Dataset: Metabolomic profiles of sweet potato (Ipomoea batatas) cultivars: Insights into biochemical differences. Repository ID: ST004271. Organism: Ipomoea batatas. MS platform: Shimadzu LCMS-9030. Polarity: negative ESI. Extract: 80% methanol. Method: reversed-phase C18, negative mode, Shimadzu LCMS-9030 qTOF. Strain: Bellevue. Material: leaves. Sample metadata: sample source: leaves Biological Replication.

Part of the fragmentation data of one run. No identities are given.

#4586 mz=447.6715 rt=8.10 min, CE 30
ABUNDANT | 279.2334
LESS ABUNDANT | 280.2365
LOW ABUNDANCE | 110.9853	167.0111	185.0223	279.3390

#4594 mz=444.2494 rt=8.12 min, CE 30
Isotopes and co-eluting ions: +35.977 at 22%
ABUNDANT | 360.1563	428.2181
LESS ABUNDANT | 359.1534

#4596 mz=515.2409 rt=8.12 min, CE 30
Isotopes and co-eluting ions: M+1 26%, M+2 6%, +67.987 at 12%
ABUNDANT | 279.2334
LOW ABUNDANCE | 167.0112	185.0219	279.3247	447.2520

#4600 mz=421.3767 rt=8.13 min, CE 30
ABUNDANT | 185.0220
LESS ABUNDANT | 110.9849	152.9957	167.0114
LOW ABUNDANCE | 253.2174

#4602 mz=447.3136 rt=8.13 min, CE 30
ABUNDANT | 279.2335
LOW ABUNDANCE | 110.9848	167.0112

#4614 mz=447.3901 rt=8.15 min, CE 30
ABUNDANT | 279.2333
LOW ABUNDANCE | 110.9850	167.0115	185.0221

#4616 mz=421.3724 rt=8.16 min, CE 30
ABUNDANT | 185.0220
LESS ABUNDANT | 110.9848	167.0113
LOW ABUNDANCE | 152.9957	253.2179

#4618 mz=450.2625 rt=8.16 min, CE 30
ABUNDANT | 280.2378	281.2415	282.2419
LESS ABUNDANT | 167.0117	279.2339

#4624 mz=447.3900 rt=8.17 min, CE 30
ABUNDANT | 279.2332
LOW ABUNDANCE | 110.9850	167.0112

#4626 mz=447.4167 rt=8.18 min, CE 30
ABUNDANT | 279.2333
LOW ABUNDANCE | 110.9850	167.0112

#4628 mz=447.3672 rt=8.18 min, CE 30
ABUNDANT | 279.2333
LOW ABUNDANCE | 110.9851	167.0114

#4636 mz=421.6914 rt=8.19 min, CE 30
ABUNDANT | 110.9851	185.0221
LESS ABUNDANT | 167.0102	186.0247
LOW ABUNDANCE | 152.9947	253.2183	254.2221

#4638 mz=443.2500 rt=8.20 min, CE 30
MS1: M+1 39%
ABUNDANT | 359.1547	427.2170

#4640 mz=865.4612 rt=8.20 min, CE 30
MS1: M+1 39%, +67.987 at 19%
ABUNDANT | 185.0229	421.2370
LESS ABUNDANT | 253.2169	865.4614

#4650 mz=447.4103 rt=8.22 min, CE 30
ABUNDANT | 279.2333
LOW ABUNDANCE | 110.9850	167.0113

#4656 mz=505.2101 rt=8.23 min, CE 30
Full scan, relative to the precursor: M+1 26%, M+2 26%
ABUNDANT | 279.2336

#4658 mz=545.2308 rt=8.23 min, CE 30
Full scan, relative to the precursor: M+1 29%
ABUNDANT | 279.2334
LESS ABUNDANT | 447.2519
LOW ABUNDANCE | 167.0107

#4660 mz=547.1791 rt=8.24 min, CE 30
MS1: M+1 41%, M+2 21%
ABUNDANT | 164.9046	193.9078	379.2856
LESS ABUNDANT | 151.0171	163.8963	167.0112	178.8839	178.9220	185.0236	194.9152	206.9209	249.9354	266.9353	529.1667	547.1740
LOW ABUNDANCE | 179.8908	378.7791

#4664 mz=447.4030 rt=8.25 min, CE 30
ABUNDANT | 279.2333
LOW ABUNDANCE | 110.9850	167.0115

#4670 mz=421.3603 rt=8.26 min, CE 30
ABUNDANT | 185.0220
LESS ABUNDANT | 110.9850	167.0112
LOW ABUNDANCE | 152.9959	253.2175

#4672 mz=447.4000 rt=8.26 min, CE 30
ABUNDANT | 279.2334
LOW ABUNDANCE | 110.9852	167.0115

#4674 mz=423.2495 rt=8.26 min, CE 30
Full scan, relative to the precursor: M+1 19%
ABUNDANT | 255.2333
LOW ABUNDANCE | 185.0223	187.0272

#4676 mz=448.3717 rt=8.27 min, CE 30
ABUNDANT | 280.2369
LESS ABUNDANT | 279.2334
LOW ABUNDANCE | 110.9850	167.0112	185.0233	280.3283	280.3430

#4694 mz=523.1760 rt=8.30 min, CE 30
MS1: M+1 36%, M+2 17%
ABUNDANT | 164.9061	178.8838	193.9077	194.9147	523.1767
LESS ABUNDANT | 100.9338	180.8993	210.9091	249.9342	255.2323	267.9431

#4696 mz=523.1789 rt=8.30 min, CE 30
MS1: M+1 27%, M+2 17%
ABUNDANT | 164.9057	178.8837	193.9072	194.9148	249.9347	267.9472	523.1744
LESS ABUNDANT | 110.9837	116.9281	164.9964	178.9202	236.9246	248.9258	255.2321	266.9356	355.1618

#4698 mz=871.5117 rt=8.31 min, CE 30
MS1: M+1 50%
ABUNDANT | 423.2518	447.2532
LESS ABUNDANT | 255.2337	279.2341
LOW ABUNDANCE | 185.0237	423.8665	424.2526

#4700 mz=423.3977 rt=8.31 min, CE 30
ABUNDANT | 255.2332

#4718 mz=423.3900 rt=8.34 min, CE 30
ABUNDANT | 255.2332

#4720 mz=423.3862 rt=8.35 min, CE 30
ABUNDANT | 255.2332

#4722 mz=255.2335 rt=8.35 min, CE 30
ABUNDANT | 163.8146

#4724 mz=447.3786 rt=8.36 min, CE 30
ABUNDANT | 279.2334
LOW ABUNDANCE | 110.9849	167.0118	279.3383

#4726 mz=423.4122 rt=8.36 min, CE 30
ABUNDANT | 255.2332

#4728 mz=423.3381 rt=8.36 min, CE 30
ABUNDANT | 255.2333

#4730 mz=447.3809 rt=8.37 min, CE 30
ABUNDANT | 279.2334
LOW ABUNDANCE | 110.9850	167.0111	279.3324

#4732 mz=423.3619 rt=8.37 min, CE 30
ABUNDANT | 255.2333

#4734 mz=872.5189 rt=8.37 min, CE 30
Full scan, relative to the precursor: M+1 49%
ABUNDANT | 100.9333	130.9441
LESS ABUNDANT | 255.2336	280.2356	423.2503	447.2543	448.2554
LOW ABUNDANCE | 424.2590	449.0616	593.6812

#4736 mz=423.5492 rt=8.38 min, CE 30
ABUNDANT | 255.2330

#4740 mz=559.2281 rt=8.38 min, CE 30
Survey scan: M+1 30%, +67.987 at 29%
ABUNDANT | 255.2327
LESS ABUNDANT | 423.2512
LOW ABUNDANCE | 167.0164	424.1325

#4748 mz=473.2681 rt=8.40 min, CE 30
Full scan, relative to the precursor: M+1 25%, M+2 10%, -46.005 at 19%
ABUNDANT | 305.2486
LOW ABUNDANCE | 163.1597	225.0003	304.1316

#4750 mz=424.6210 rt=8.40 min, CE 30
ABUNDANT | 256.2364
LESS ABUNDANT | 255.2329
LOW ABUNDANCE | 167.0104

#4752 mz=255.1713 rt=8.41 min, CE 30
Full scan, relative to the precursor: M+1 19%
ABUNDANT | 123.2413	152.6641

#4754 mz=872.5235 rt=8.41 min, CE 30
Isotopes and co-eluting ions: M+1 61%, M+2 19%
ABUNDANT | 100.9329	130.9438
LESS ABUNDANT | 447.2520
LOW ABUNDANCE | 255.2325	280.2359	423.2530	424.2539	448.2571	548.4824

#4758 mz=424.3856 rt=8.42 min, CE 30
ABUNDANT | 256.2365
LESS ABUNDANT | 255.2333

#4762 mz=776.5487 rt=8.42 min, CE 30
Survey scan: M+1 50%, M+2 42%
ABUNDANT | 740.5701
LESS ABUNDANT | 560.5075	776.5532
LOW ABUNDANCE | 213.1856

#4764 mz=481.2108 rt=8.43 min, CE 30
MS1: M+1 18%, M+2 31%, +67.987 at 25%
ABUNDANT | 255.2337

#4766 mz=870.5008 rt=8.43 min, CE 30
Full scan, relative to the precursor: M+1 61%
ABUNDANT | 423.2511	424.2583	870.4954
LESS ABUNDANT | 255.2334	256.2370
LOW ABUNDANCE | 337.0558	389.0092

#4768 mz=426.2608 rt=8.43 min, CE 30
ABUNDANT | 256.2368	258.2417
LESS ABUNDANT | 255.2339	257.2371

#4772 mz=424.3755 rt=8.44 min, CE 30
ABUNDANT | 256.2364
LESS ABUNDANT | 255.2331

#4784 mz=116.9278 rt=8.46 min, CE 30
ABUNDANT | 100.9262

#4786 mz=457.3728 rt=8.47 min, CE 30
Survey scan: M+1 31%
ABUNDANT | 385.3148
LESS ABUNDANT | 313.2568	367.3015	457.3720

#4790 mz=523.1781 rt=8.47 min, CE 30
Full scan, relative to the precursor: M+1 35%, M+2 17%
ABUNDANT | 164.9047	178.8844	193.9080	523.1780
LESS ABUNDANT | 178.9206	180.8985	194.9151	210.9114	249.9328	252.9204	255.2334	266.9370	267.9431	475.1589

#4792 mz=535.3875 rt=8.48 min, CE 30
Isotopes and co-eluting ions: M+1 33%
ABUNDANT | 255.2329	489.3890

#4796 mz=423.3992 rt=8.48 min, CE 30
ABUNDANT | 255.2331

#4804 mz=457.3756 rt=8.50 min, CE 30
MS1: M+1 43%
ABUNDANT | 385.3155
LESS ABUNDANT | 313.2563	457.3719
LOW ABUNDANCE | 295.2452	331.2722	367.3056	423.2501

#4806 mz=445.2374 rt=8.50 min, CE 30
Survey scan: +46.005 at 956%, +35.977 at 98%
ABUNDANT | 277.2179

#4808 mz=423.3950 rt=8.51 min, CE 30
ABUNDANT | 255.2331

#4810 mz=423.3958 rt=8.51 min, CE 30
ABUNDANT | 255.2332

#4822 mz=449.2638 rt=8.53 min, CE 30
ABUNDANT | 281.2478
LOW ABUNDANCE | 167.0103	279.2353

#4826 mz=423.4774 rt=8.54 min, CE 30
ABUNDANT | 255.2332
LOW ABUNDANCE | 167.0115

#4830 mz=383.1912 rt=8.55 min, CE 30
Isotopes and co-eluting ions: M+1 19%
ABUNDANT | 116.9281

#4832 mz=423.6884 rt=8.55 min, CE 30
ABUNDANT | 255.2331
LESS ABUNDANT | 256.2365
LOW ABUNDANCE | 167.0125

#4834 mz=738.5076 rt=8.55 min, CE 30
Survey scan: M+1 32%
ABUNDANT | 279.2332
LESS ABUNDANT | 738.5111

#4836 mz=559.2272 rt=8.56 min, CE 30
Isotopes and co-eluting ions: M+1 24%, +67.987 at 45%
ABUNDANT | 255.2331
LESS ABUNDANT | 423.2529
LOW ABUNDANCE | 167.0123

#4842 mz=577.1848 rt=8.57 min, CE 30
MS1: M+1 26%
ABUNDANT | 130.9437
LESS ABUNDANT | 100.9322

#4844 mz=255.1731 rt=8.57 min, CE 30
ABUNDANT | 105.3156

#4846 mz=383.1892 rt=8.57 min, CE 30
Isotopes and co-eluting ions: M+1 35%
ABUNDANT | 116.9282
LESS ABUNDANT | 100.9325

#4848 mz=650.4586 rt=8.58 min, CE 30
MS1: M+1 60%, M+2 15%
ABUNDANT | 366.1873	650.4595
LOW ABUNDANCE | 322.1991	366.4962

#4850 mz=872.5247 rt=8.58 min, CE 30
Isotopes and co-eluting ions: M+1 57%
ABUNDANT | 130.9435
LESS ABUNDANT | 100.9332
LOW ABUNDANCE | 423.2544

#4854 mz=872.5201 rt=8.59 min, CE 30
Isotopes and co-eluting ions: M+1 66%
ABUNDANT | 130.9435
LESS ABUNDANT | 100.9331
LOW ABUNDANCE | 423.2542

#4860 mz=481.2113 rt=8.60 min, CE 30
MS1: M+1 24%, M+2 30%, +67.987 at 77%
ABUNDANT | 255.2339
LOW ABUNDANCE | 167.0102	423.2569

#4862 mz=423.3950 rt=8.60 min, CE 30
ABUNDANT | 255.2332
LOW ABUNDANCE | 110.9846	167.0113

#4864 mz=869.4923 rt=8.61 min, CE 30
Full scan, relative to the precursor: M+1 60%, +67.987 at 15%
ABUNDANT | 255.2334	423.2533
LESS ABUNDANT | 869.5004

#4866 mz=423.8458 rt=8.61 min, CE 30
ABUNDANT | 256.2365
LESS ABUNDANT | 255.2332
LOW ABUNDANCE | 167.0115	185.0226

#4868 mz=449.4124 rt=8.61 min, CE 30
ABUNDANT | 281.2490
